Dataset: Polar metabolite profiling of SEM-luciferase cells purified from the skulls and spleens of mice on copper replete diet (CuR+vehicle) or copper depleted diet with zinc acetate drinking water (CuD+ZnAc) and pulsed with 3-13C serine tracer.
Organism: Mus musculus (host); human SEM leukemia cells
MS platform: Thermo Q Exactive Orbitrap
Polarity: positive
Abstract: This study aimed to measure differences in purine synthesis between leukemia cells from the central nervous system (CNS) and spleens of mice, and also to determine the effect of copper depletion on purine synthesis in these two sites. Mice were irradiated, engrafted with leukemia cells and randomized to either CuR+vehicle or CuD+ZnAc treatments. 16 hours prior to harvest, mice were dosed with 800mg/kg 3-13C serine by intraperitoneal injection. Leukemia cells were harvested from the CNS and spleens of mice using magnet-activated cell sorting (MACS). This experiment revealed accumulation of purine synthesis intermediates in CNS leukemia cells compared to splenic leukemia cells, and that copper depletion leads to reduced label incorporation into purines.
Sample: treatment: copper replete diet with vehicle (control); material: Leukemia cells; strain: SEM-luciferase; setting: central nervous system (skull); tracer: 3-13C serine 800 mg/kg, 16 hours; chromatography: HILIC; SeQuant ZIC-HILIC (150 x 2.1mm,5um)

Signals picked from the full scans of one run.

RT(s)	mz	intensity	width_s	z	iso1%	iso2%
826	191.102	3.7e5	19	-	-	-
826	857.441	3.4e5	21	-	-	-
826	828.559	1.2e5	8	-	-	-
827	714.944	5.5e5	37	-	-	-
827	857.641	2.0e5	44	-	-	-
827	857.741	1.5e5	23	-	-	-
827	621.661	1.3e5	21	-	-	-
828	779.395	4.9e5	7	-	-	-
828	715.026	4.2e5	13	-	-	-
828	857.341	2.6e5	26	-	-	-
828	952.719	2.2e5	12	-	-	-
828	399.122	2.1e5	25	-	-	-
828	715.277	1.3e5	13	-	-	-
828	710.617	1.2e5	15	-	-	-
828	118.090	1.1e5	37	-	-	-
829	714.693	1.0e6	33	-	-	-
829	714.609	9.5e5	34	-	-	-
829	714.526	9.2e5	24	3	67	-
829	779.760	5.7e5	10	-	-	-
829	148.109	3.6e5	20	-	-	-
829	358.184	3.1e5	13	-	-	-
829	257.227	2.5e5	81	-	-	-
829	659.712	1.9e5	9	-	-	-
829	659.790	1.6e5	18	-	-	-
831	779.578	7.1e5	23	-	-	-
831	779.487	5.7e5	18	-	-	-
831	169.094	5.0e5	20	-	-	-
831	857.542	3.1e5	8	-	-	-
831	154.123	2.2e5	19	-	-	-
831	659.944	1.8e5	8	-	-	-
831	293.208	1.4e5	10	-	-	-
831	618.165	1.3e5	13	-	-	-
831	289.034	1.2e5	18	-	-	-
831	231.065	1.0e5	28	-	-	-
831	100.075	1.0e5	113	-	-	-
832	191.076	6.5e5	22	-	-	-
832	857.241	2.6e5	16	-	-	-
832	146.164	1.8e5	45	-	-	-
832	779.213	1.6e5	38	-	-	-
832	780.126	1.3e5	9	-	-	-
832	136.099	1.2e5	16	-	-	-
833	952.830	1.5e5	19	-	-	-
834	128.070	4.4e5	163	-	-	-
834	952.608	2.2e5	14	-	-	-
834	857.140	1.4e5	6	-	-	-
834	359.147	1.2e5	15	-	-	-
834	137.116	1.0e5	17	-	-	-
835	952.495	1.9e5	7	-	-	-
835	119.085	1.7e5	13	-	-	-
838	952.386	1.2e5	21	-	-	-
838	179.034	1.1e5	32	-	-	-
840	118.081	1.0e5	13	-	-	-
841	779.942	2.2e5	8	-	-	-
842	366.048	2.9e5	20	-	-	-
842	714.358	2.7e5	11	-	-	-
842	712.473	1.2e5	19	-	-	-
843	779.669	4.9e5	30	-	-	-
843	714.442	4.6e5	36	-	-	-
843	371.003	1.3e5	13	-	-	-
843	164.007	1.1e5	32	-	-	-
848	709.614	1.1e5	18	-	-	-
849	157.169	3.4e5	146	-	-	-
849	779.306	3.3e5	6	-	-	-
849	712.187	1.8e5	14	-	-	-
849	617.914	1.5e5	19	-	-	-
850	175.109	5.2e5	19	-	-	-
850	779.760	3.3e5	13	-	-	-
850	175.107	2.1e5	17	-	-	-
850	119.085	1.8e5	14	-	-	-
850	659.635	1.3e5	12	-	-	-
850	993.483	1.0e5	8	-	-	-
852	175.131	1.9e5	33	-	-	-
854	175.057	2.2e5	24	-	-	-
854	118.081	1.1e5	27	-	-	-
854	382.111	1.0e5	110	-	-	-
855	158.092	1.1e6	28	1	8	-
855	130.097	5.7e5	24	-	-	-
855	157.108	1.7e5	22	-	-	-
855	112.086	1.1e5	42	-	-	-
856	706.049	1.1e5	14	-	-	-
856	621.658	1.1e5	10	-	-	-
857	70.065	3.4e5	15	-	-	-
857	618.039	1.6e5	10	-	-	-
859	175.126	6.6e5	27	-	-	-
859	219.079	3.1e5	26	-	-	-
859	175.180	2.3e5	20	-	-	-
859	119.085	2.0e5	9	-	-	-
859	175.054	1.9e5	14	-	-	-
859	712.043	1.7e5	21	-	-	-
859	118.090	1.2e5	13	-	-	-
860	197.100	1.0e6	24	-	-	-
860	219.105	2.0e5	24	-	-	-
861	175.112	7.2e5	13	-	-	-
861	428.011	7.2e5	16	1	20	-
861	621.408	3.8e5	14	-	-	-
861	185.118	1.4e5	26	-	-	-
861	828.559	1.3e5	20	-	-	-
861	179.090	1.1e5	21	-	-	-
862	122.084	1.2e5	23	-	-	-
863	118.122	2.6e5	167	-	-	-
863	752.483	1.1e5	120	-	-	-
864	184.123	6.6e5	27	-	-	-
864	184.129	2.6e5	27	-	-	-
864	127.097	1.5e5	21	-	-	-
864	253.090	1.1e5	26	-	-	-
866	175.125	5.0e5	27	-	-	-
866	138.105	1.9e5	29	-	-	-
867	207.107	1.6e5	21	-	-	-
867	167.103	1.4e5	27	-	-	-
870	120.101	3.6e5	257	-	-	-
871	117.113	1.3e5	134	-	-	-
871	118.090	1.0e5	26	-	-	-
875	521.030	3.4e5	14	1	23	-
882	190.137	2.6e5	26	-	-	-
885	451.093	1.1e5	11	-	-	-
891	118.081	1.1e5	67	-	-	-
898	118.090	1.1e5	39	-	-	-
903	710.475	1.8e5	15	-	-	-
907	118.082	1.0e5	22	-	-	-
908	252.157	1.1e5	46	-	-	-
910	712.473	1.1e5	15	-	-	-
916	617.915	1.0e5	52	-	-	-
918	456.912	3.8e5	19	-	-	-
918	434.931	1.6e5	19	-	-	-
918	554.871	1.1e5	22	-	-	-
923	429.976	3.0e5	18	-	-	-
923	119.085	2.3e5	56	-	-	-
931	828.059	1.8e5	36	-	-	-
932	714.444	1.4e5	15	-	-	-
935	706.193	1.2e5	18	-	-	-
936	830.557	1.1e5	13	-	-	-
937	432.362	1.3e5	81	-	-	-
942	118.090	1.0e5	46	-	-	-
943	714.944	1.1e5	15	-	-	-
944	714.526	1.4e5	29	-	-	-
945	119.085	2.3e5	18	-	-	-
945	194.080	1.0e5	84	-	-	-
950	709.614	1.3e5	42	-	-	-
952	828.559	1.8e5	8	-	-	-
952	194.084	1.4e5	82	-	-	-
952	330.250	1.4e5	86	-	-	-
952	295.142	1.3e5	95	-	-	-
952	708.481	1.2e5	96	-	-	-
952	294.106	1.1e5	103	-	-	-
954	712.043	1.3e5	74	-	-	-
957	621.536	1.6e5	36	-	-	-
957	399.372	1.2e5	59	-	-	-
958	273.246	5.2e5	82	-	-	-
958	712.186	1.6e5	48	-	-	-
958	621.661	1.4e5	42	-	-	-
958	712.473	1.1e5	34	-	-	-
958	711.900	1.0e5	8	-	-	-
960	431.359	4.5e5	85	-	-	-
960	336.312	2.9e5	109	1	26	-
960	119.085	2.4e5	8	-	-	-
960	258.102	1.2e5	99	-	-	-
960	127.072	1.2e5	88	-	-	-
960	415.367	1.1e5	79	-	-	-
963	247.082	1.3e5	118	-	-	-
964	709.758	3.5e5	62	-	-	-
964	142.938	2.4e5	182	-	-	-
964	284.187	1.3e5	80	-	-	-
964	340.196	1.1e5	79	-	-	-
965	119.085	2.0e5	6	-	-	-
967	618.040	1.3e5	38	-	-	-
968	618.165	1.1e5	36	-	-	-
972	710.188	3.5e5	25	-	-	-
972	289.239	2.9e5	80	-	-	-
972	827.891	1.4e5	43	-	-	-
972	310.099	1.0e5	75	-	-	-
974	436.316	2.3e5	75	-	-	-
974	712.330	1.7e5	35	-	-	-
974	617.789	1.2e5	34	-	-	-
974	223.093	1.1e5	82	-	-	-
975	383.380	2.4e5	61	-	-	-
976	256.221	1.4e5	96	-	-	-
976	217.188	1.0e5	91	-	-	-
977	324.203	3.9e5	89	-	-	-
977	339.248	1.8e5	74	-	-	-
978	712.472	1.5e5	20	-	-	-
979	296.034	2.6e5	79	-	-	-
979	621.159	1.7e5	18	-	-	-
982	118.082	1.0e5	35	-	-	-
988	119.085	2.2e5	5	-	-	-
1002	119.085	2.0e5	32	-	-	-
1021	374.884	1.5e5	91	-	-	-
1023	179.034	2.3e5	32	-	-	-
1028	617.915	1.1e5	6	-	-	-
